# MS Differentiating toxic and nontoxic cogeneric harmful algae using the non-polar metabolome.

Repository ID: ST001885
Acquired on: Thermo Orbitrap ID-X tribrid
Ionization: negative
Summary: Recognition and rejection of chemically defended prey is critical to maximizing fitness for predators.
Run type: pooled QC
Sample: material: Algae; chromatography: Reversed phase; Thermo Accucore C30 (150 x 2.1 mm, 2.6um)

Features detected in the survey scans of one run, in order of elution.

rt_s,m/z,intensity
381,1123.713,2.5e5
382,1481.895,1.3e5
382,1281.831,2.0e5
382,851.641,1.1e5
383,1147.746,4.2e5
383,818.592,1.5e5
383,1956.065,1.5e5
383,1954.063,9.0e4
384,1033.438,2.2e5
384,773.630,1.7e5
384,1348.765,1.2e5
384,1031.439,2.2e5
384,1147.546,1.2e5
385,1125.549,4.7e5
385,1028.561,1.6e5
385,1114.815,1.5e5
385,1001.543,2.9e5
385,815.626,2.6e5
385,1071.715,1.5e5
385,1141.686,1.4e5
385,1259.749,8.6e4
386,1316.809,2.7e5
386,1032.442,1.5e5
386,725.499,4.9e5
386,1362.965,1.2e5
387,1210.005,3.6e5
387,833.651,3.3e5
387,859.667,3.1e5
387,1365.976,1.9e5
387,724.503,1.6e5
387,505.011,1.4e5
387,1580.079,9.2e4
387,719.532,3.3e5
387,1407.878,2.9e5
387,1307.847,1.9e5
387,1450.321,1.1e5
387,1025.586,1.1e5
387,673.526,1.0e5
388,927.469,5.3e5
388,1236.021,4.0e5
388,1520.106,3.6e5
388,901.693,2.8e5
388,1262.020,2.3e5
388,174.956,2.1e5
388,613.504,2.0e5
388,722.594,1.8e5
388,975.683,1.4e5
388,733.708,1.2e5
388,579.535,1.1e5
388,1607.099,1.1e5
388,927.700,9.3e4
388,1143.699,9.2e4
388,973.666,9.1e4
388,1455.913,4.1e5
388,719.583,3.9e5
388,919.689,1.1e5
388,467.448,1.1e5
388,761.703,9.4e4
388,1169.918,8.8e4
389,710.594,3.7e5
389,743.677,2.1e5
389,876.627,1.7e5
389,629.491,1.4e5
389,709.563,1.1e5
389,276.992,1.1e5
389,481.463,1.1e5
389,509.495,1.0e5
389,985.699,9.2e4
389,745.708,9.0e4
389,691.661,8.6e4
390,765.568,5.5e5
390,925.693,4.9e5
390,1262.037,3.5e5
390,751.515,3.5e5
390,1288.036,2.7e5
390,973.678,2.0e5
390,755.539,1.8e5
390,869.688,1.7e5
390,543.504,1.6e5
390,949.677,1.5e5
390,1234.044,1.5e5
390,1028.605,1.2e5
390,967.689,1.1e5
390,969.705,1.1e5
390,544.507,1.0e5
390,943.688,9.9e4
390,945.704,9.8e4
390,875.677,5.7e5
390,248.961,4.3e5
390,809.575,2.8e5
390,1062.065,2.1e5
390,723.578,1.7e5
390,825.641,1.4e5
390,745.599,1.2e5
390,1003.712,9.0e4
390,947.663,9.0e4
391,293.176,3.4e5
391,705.677,2.9e5
391,877.608,2.7e5
391,801.662,2.2e5
391,951.709,1.8e5
391,1039.602,1.6e5
391,955.545,1.5e5
391,799.646,1.5e5
391,825.662,1.4e5
391,715.573,1.3e5
391,791.584,1.3e5
391,921.704,1.1e5
391,808.578,1.1e5
391,947.720,1.1e5
391,440.998,1.1e5
391,647.634,1.1e5
391,677.645,1.0e5
391,779.616,8.7e4
391,675.666,4.9e5
391,623.573,3.6e5
391,1084.729,2.6e5
391,1331.847,1.7e5
391,708.547,1.7e5
392,961.637,2.2e5
392,907.602,1.7e5
392,885.683,9.3e4
392,224.028,1.7e5
392,1099.714,1.6e5
392,192.989,1.3e5
392,297.047,1.3e5
392,1175.291,1.1e5
393,1387.321,3.3e5
393,240.060,3.0e5
393,1099.273,2.7e5
393,387.097,2.1e5
393,1509.326,1.9e5
393,314.078,1.7e5
393,291.008,1.5e5
393,1422.346,1.3e5
393,1412.336,1.2e5
393,1268.809,1.1e5
393,166.040,1.0e5
393,225.025,9.8e4
393,1173.293,9.5e4
393,353.004,9.0e4
393,1358.749,2.9e5
393,1125.730,1.4e5
393,173.435,1.3e5
394,1547.365,1.0e5
394,1545.364,9.9e4
394,348.992,9.0e4
394,445.032,8.6e4
395,668.380,2.1e5
395,1165.719,1.3e5
395,667.878,1.1e5
395,317.006,9.0e4
395,495.029,8.7e4
395,1022.692,3.2e5
396,1442.337,2.1e5
396,1441.336,1.3e5
396,710.594,1.0e5
396,1123.747,2.6e5
396,997.699,2.6e5
396,1071.715,2.6e5
396,449.023,1.0e5
396,451.039,1.0e5
397,1324.766,1.0e5
397,930.705,2.6e5
397,1061.451,1.6e5
397,737.594,1.3e5
397,1359.879,1.1e5
397,763.609,9.2e4
398,299.099,3.5e5
398,866.339,2.0e5
398,999.694,1.8e5
398,391.001,1.2e5
398,481.013,9.6e4
398,953.713,2.5e5
398,1437.887,1.5e5
398,897.539,1.2e5
398,927.697,1.1e5
398,1169.919,1.1e5
399,1372.763,3.5e5
399,1149.763,1.5e5
399,1269.825,1.2e5
399,1451.902,9.7e4
400,675.666,4.1e5
400,1073.731,2.7e5
400,674.886,2.6e5
400,1011.571,2.2e5
400,705.677,1.9e5
400,1011.607,1.3e5
400,1232.842,1.3e5
400,851.677,9.9e4
400,777.662,9.7e4
400,1125.762,5.0e5
400,825.662,3.4e5
400,1078.712,3.3e5
400,704.584,2.3e5
400,1079.715,1.9e5
400,195.811,1.9e5
400,199.805,1.0e5
400,577.031,9.7e4
400,1530.336,9.1e4
401,1597.071,2.0e5
401,173.436,1.3e5
401,197.808,1.6e5
401,877.216,9.5e4
402,240.060,2.4e5
402,1173.292,2.0e5
402,231.932,1.5e5
402,1039.746,1.4e5
402,224.028,1.4e5
402,1584.346,1.0e5
402,497.025,8.8e4
402,1462.343,1.7e5
402,387.097,1.4e5
402,1483.944,1.3e5
402,431.016,1.1e5
402,166.040,9.1e4
403,1537.355,2.7e5
403,1517.354,2.0e5
403,799.646,1.7e5
403,1988.438,1.4e5
403,1515.355,1.1e5
403,1769.423,8.7e4
403,1182.826,2.3e5
403,724.610,1.1e5
404,946.692,2.6e5
405,1045.805,2.5e5
405,705.576,2.0e5
405,1021.736,1.3e5
405,1387.965,1.3e5
405,1282.859,1.0e5
405,1045.532,4.5e5
405,801.662,2.8e5
405,1003.713,2.8e5
405,1001.697,1.9e5
405,856.689,1.8e5
405,827.678,1.7e5
405,903.637,1.4e5
405,844.595,1.1e5
405,551.034,8.7e4
406,1604.354,8.9e4
406,1409.895,3.2e5
406,1102.765,1.7e5
406,861.683,1.5e5
407,1611.375,2.4e5
407,887.699,1.9e5
407,1143.734,1.2e5
407,1359.880,2.1e5
407,297.047,2.1e5
407,1247.311,1.7e5
407,1026.254,1.2e5
407,951.235,1.2e5
407,225.025,9.3e4
408,1281.832,1.6e5
408,1309.863,1.4e5
408,1033.724,9.7e4
408,905.640,1.3e5
409,1589.374,1.3e5
409,1059.820,1.2e5
409,952.236,9.2e4
410,803.677,5.1e5
410,1193.750,4.9e5
410,231.932,2.7e5
410,829.693,1.9e5
410,1093.719,1.5e5
410,977.710,1.5e5
410,1006.759,1.1e5
411,684.547,3.4e5
411,293.176,2.6e5
411,717.713,2.5e5
411,747.724,1.7e5
411,1769.421,9.6e4
411,1020.608,8.7e4
411,607.578,1.9e5
411,387.097,1.1e5
411,431.033,9.1e4
412,1177.794,2.8e5
412,1183.768,2.2e5
412,314.078,2.1e5
412,1321.330,9.5e4
412,1185.775,8.6e4
412,1027.725,4.6e5
412,1664.394,2.4e5
412,1322.331,1.5e5
412,1025.254,1.4e5
412,1099.273,1.1e5
412,1687.394,1.1e5
412,917.652,9.9e4
413,1128.781,3.8e5
413,1171.733,2.2e5
413,1335.879,2.0e5
413,1222.858,3.0e5
413,879.709,1.3e5
413,926.723,1.2e5
414,1077.762,3.2e5
414,1053.741,1.9e5
414,1029.731,1.6e5
414,959.699,9.7e4
415,853.693,3.1e5
415,905.725,1.1e5
415,1106.790,8.7e4
415,1210.858,4.0e5
416,158.975,1.8e5
417,1759.416,1.8e5
417,1073.836,1.4e5
417,1031.745,1.1e5
417,1738.413,9.7e4
417,869.559,8.9e4
417,1741.411,1.2e5
417,1222.909,1.1e5
417,1546.386,9.9e4
417,1395.350,8.7e4
418,248.961,2.1e5
418,1751.429,5.6e5
418,953.710,1.9e5
419,1262.941,1.7e5
420,1040.791,2.5e5
420,1834.433,1.2e5
420,985.714,1.0e5
420,1003.746,8.7e4
421,1537.901,3.9e5
421,768.446,1.0e5
421,944.736,9.7e4
422,1121.750,2.8e5
423,1825.447,3.9e5
423,1185.784,2.6e5
423,945.683,1.9e5
423,231.932,1.4e5
423,654.604,3.1e5
423,1147.766,2.4e5
423,1379.897,1.1e5
423,1696.151,9.4e4
424,1105.794,4.4e5
424,1028.791,1.6e5
425,1231.841,1.8e5
425,1111.768,1.4e5
425,1273.812,1.1e5
425,1148.810,8.7e4
426,979.746,1.1e5
426,1137.784,9.2e4
427,1034.789,3.9e5
427,1899.465,3.6e5
427,1596.121,1.1e5
427,713.574,3.1e5
427,933.756,1.3e5
427,173.435,8.8e4
428,609.594,1.6e5
428,1355.897,1.0e5
429,1068.823,4.0e5
430,1037.780,1.5e5
430,1060.768,1.4e5
431,955.725,1.1e5
431,981.741,3.4e5
431,1973.482,1.9e5
431,1565.932,1.5e5
432,1007.757,9.6e4
432,180.973,1.0e5
433,1108.854,9.4e4
434,732.948,9.3e4
435,1465.901,3.8e5
437,1624.151,2.9e5
437,1357.912,2.1e5
437,1082.838,1.4e5
438,1113.784,1.3e5
438,1433.943,1.1e5
439,975.533,1.8e5
439,1003.565,1.2e5
439,813.480,1.0e5
439,844.595,9.4e4
439,765.483,8.5e4
440,1139.799,1.0e5
441,1062.820,1.8e5
441,1371.056,1.0e5
442,248.961,3.9e5
443,316.948,9.7e4
444,1523.055,9.0e4
445,1485.975,4.2e5
446,231.932,1.4e5
447,967.704,1.0e5
447,1570.983,1.2e5
449,1588.085,1.2e5
450,1411.959,2.9e5
450,1453.931,2.5e5
450,1569.980,1.3e5
452,880.740,1.7e5
453,1488.054,1.3e5
454,1514.070,1.3e5
456,1477.145,1.4e5
457,1503.161,8.6e4
460,1435.993,2.5e5
460,1540.085,8.8e4
461,1502.070,9.4e4
462,1616.117,1.8e5
462,1481.963,1.0e5
462,1695.041,9.6e4
463,1439.991,1.5e5
463,1019.845,1.4e5
466,995.735,1.8e5
469,1516.085,3.2e5
469,1621.024,1.1e5
469,1542.100,9.9e4
